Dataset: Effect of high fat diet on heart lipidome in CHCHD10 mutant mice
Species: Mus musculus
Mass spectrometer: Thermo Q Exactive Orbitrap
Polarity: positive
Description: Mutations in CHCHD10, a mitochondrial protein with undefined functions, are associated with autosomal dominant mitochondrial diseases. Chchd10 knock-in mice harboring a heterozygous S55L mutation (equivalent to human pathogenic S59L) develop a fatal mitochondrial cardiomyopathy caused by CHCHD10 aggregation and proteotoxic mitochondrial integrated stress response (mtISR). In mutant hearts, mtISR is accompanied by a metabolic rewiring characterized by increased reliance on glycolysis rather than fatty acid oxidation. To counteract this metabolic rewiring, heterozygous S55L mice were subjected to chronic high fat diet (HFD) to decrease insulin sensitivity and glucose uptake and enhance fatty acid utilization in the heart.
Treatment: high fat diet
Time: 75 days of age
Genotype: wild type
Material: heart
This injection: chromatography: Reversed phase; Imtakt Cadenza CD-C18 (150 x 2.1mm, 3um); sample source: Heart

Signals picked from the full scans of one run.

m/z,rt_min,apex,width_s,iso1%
509.363,22.34,2.9e5,7,-
980.277,22.36,2.4e6,7,89
771.603,22.36,1.4e6,8,45
768.672,22.36,1.1e6,11,61
786.639,22.36,1.1e6,9,29
645.488,22.36,7.9e5,11,43
1036.768,22.36,6.0e5,6,55
577.426,22.36,4.7e5,8,-
535.378,22.36,4.5e5,8,48
467.315,22.36,4.2e5,7,-
399.252,22.36,3.3e5,6,-
441.299,22.36,2.9e5,6,-
455.315,22.36,2.8e5,7,-
785.617,22.36,2.8e5,7,-
603.441,22.36,2.8e5,7,-
523.379,22.36,2.7e5,7,-
591.441,22.36,2.7e5,7,-
820.702,22.36,2.6e5,14,81
827.711,22.36,2.4e5,19,-
794.686,22.38,1.4e6,11,55
626.590,22.38,3.4e5,9,49
651.647,22.40,2.2e6,7,26
830.662,22.40,1.2e6,8,49
680.618,22.40,1.1e6,13,45
812.695,22.40,8.2e5,11,-
1014.787,22.40,7.6e5,8,80
793.556,22.40,5.8e5,14,-
764.522,22.40,5.1e5,11,-
878.743,22.40,5.0e5,15,-
790.536,22.40,3.2e5,8,-
677.661,22.40,2.8e5,8,-
597.488,22.42,2.3e6,12,44
904.759,22.42,2.0e6,13,71
930.774,22.42,1.7e6,14,56
1004.788,22.42,1.5e6,7,71
654.602,22.42,1.3e6,8,42
879.744,22.42,5.6e5,20,-
698.608,22.42,5.0e5,7,55
896.710,22.42,4.6e5,9,68
389.305,22.42,4.5e5,12,-
1040.802,22.42,4.0e5,7,84
619.567,22.42,3.5e5,9,-
854.734,22.42,3.5e5,18,-
620.575,22.42,3.3e5,9,-
593.549,22.42,2.7e5,6,-
577.519,22.44,2.5e6,12,38
644.634,22.44,1.7e6,12,41
674.607,22.44,9.6e5,8,44
921.752,22.44,3.1e5,11,80
788.893,22.44,2.5e5,5,-
624.628,22.46,5.3e6,8,39
726.639,22.46,3.0e6,8,50
1030.804,22.46,2.5e6,12,67
662.643,22.46,2.5e6,12,51
1056.821,22.46,2.3e6,9,74
835.602,22.46,1.1e6,56,-
532.411,22.46,1.0e6,99,-
385.273,22.46,7.7e5,12,23
744.647,22.46,6.0e5,12,57
706.632,22.46,5.4e5,7,-
621.487,22.46,5.2e5,27,58
666.638,22.46,5.2e5,6,-
698.664,22.46,5.0e5,8,-
691.604,22.46,4.7e5,11,-
797.638,22.46,4.0e5,12,-
613.571,22.46,3.9e5,7,-
794.566,22.46,3.4e5,34,-
860.708,22.46,3.4e5,6,-
917.713,22.46,3.4e5,20,-
665.512,22.46,3.2e5,6,-
1024.902,22.46,2.8e5,6,-
898.498,22.46,2.7e5,8,-
1013.776,22.46,2.7e5,15,-
1035.760,22.46,2.6e5,12,-
731.605,22.46,2.6e5,26,-
680.665,22.48,1.4e6,8,48
603.535,22.48,1.1e6,14,-
694.682,22.48,9.6e5,8,-
853.729,22.48,5.3e5,14,-
881.473,22.48,4.2e5,7,-
742.634,22.48,4.2e5,6,-
1016.800,22.48,4.2e5,11,64
823.714,22.48,3.5e5,7,-
737.748,22.50,2.6e6,7,52
723.733,22.50,2.6e6,7,53
658.611,22.50,1.1e6,7,-
718.634,22.50,9.0e5,15,67
600.606,22.50,7.0e5,7,49
870.694,22.50,3.9e5,8,82
282.279,22.50,3.4e5,46,-
778.799,22.50,3.2e5,7,-
784.583,22.50,3.1e5,19,-
995.766,22.50,2.4e5,9,-
608.670,22.52,2.3e6,9,47
695.503,22.52,1.6e6,12,48
1075.841,22.52,9.5e5,7,75
768.552,22.52,7.0e5,40,56
990.787,22.52,4.0e5,8,63
740.524,22.52,3.7e5,7,-
840.726,22.52,3.5e5,9,83
310.310,22.52,3.1e5,34,-
1058.815,22.54,2.9e6,8,69
700.623,22.54,2.9e6,9,55
673.518,22.54,1.4e6,11,-
778.690,22.54,9.1e5,7,41
792.705,22.54,7.7e5,8,41
766.691,22.54,7.0e5,7,56
648.416,22.54,5.6e5,7,-
665.587,22.54,5.3e5,18,-
695.681,22.54,4.3e5,6,-
738.659,22.54,3.7e5,6,-
895.738,22.54,3.5e5,23,-
361.273,22.54,3.3e5,13,-
411.398,22.54,3.3e5,5,-
724.643,22.54,2.6e5,7,-
809.584,22.54,2.5e5,18,-
734.629,22.56,4.9e6,9,54
656.582,22.56,4.6e6,9,44
659.595,22.56,2.1e6,12,54
547.472,22.56,1.5e6,8,39
676.623,22.56,1.2e6,9,51
795.629,22.56,1.2e6,14,77
752.675,22.56,1.0e6,6,44
409.331,22.56,8.6e5,8,30
737.057,22.56,5.6e5,60,-
916.707,22.56,5.5e5,18,-
383.315,22.56,4.3e5,7,-
750.660,22.56,3.7e5,9,-
677.000,22.56,2.9e5,31,-
930.723,22.56,2.8e5,21,-
573.488,22.58,5.8e6,10,40
1055.296,22.58,2.2e6,7,85
932.789,22.58,2.1e6,19,64
1054.296,22.58,2.0e6,8,-
781.612,22.58,1.0e6,7,54
858.720,22.58,5.8e5,11,55
1078.819,22.58,4.8e5,8,74
646.613,22.58,4.0e5,14,-
720.687,22.58,3.6e5,8,72
764.675,22.58,3.4e5,6,68
415.211,22.58,3.1e5,40,-
533.415,22.58,3.1e5,16,-
882.718,22.58,2.6e5,9,-
617.513,22.60,1.6e6,13,53
833.472,22.60,1.5e6,13,50
1006.781,22.60,8.9e5,9,70
880.758,22.60,7.8e5,13,-
671.503,22.60,7.5e5,25,57
621.629,22.60,6.7e5,13,-
851.483,22.60,5.8e5,12,52
833.715,22.60,4.4e5,9,-
613.557,22.60,3.2e5,14,-
664.585,22.60,2.5e5,20,-
906.774,22.62,2.1e6,16,67
337.273,22.62,1.9e6,27,24
754.650,22.62,8.1e5,9,73
367.320,22.62,6.0e5,8,-
1169.739,22.62,5.8e5,14,84
395.352,22.62,4.1e5,9,-
1187.751,22.62,3.6e5,15,-
781.458,22.64,3.3e6,8,39
370.404,22.64,1.4e6,8,31
711.625,22.64,1.1e6,13,-
728.653,22.64,7.1e5,8,61
1051.840,22.64,5.0e5,9,69
900.740,22.64,4.2e5,9,-
870.728,22.64,2.6e5,14,-
838.629,22.64,2.6e5,36,-
810.600,22.66,3.1e6,42,46
341.305,22.66,2.7e6,11,25
633.581,22.66,2.4e6,9,40
874.723,22.66,1.6e6,11,56
1034.815,22.66,1.4e6,12,90
786.600,22.66,1.1e6,40,64
850.499,22.66,1.1e6,12,-
760.585,22.66,1.1e6,48,-
813.684,22.66,1.0e6,27,-
634.541,22.66,9.1e5,25,56
881.759,22.66,8.5e5,21,-
808.703,22.66,6.5e5,16,54
758.626,22.66,4.4e5,8,-
759.634,22.66,4.3e5,26,-
651.590,22.66,4.0e5,9,-
340.292,22.66,3.1e5,23,-
690.675,22.66,3.0e5,9,-
620.706,22.68,5.7e6,9,42
607.565,22.68,5.1e6,9,45
685.611,22.68,2.2e6,9,40
787.666,22.68,1.6e6,22,-
702.638,22.68,1.5e6,9,40
676.659,22.68,1.3e6,11,-
836.611,22.68,7.5e5,37,39
784.641,22.68,7.4e5,8,62
369.336,22.68,7.0e5,8,-
1014.787,22.68,6.7e5,15,77
712.681,22.68,6.0e5,13,71
578.587,22.68,5.8e5,7,39
652.594,22.68,3.1e5,7,-
1180.910,22.68,2.8e5,8,94
720.650,22.70,1.4e6,9,61
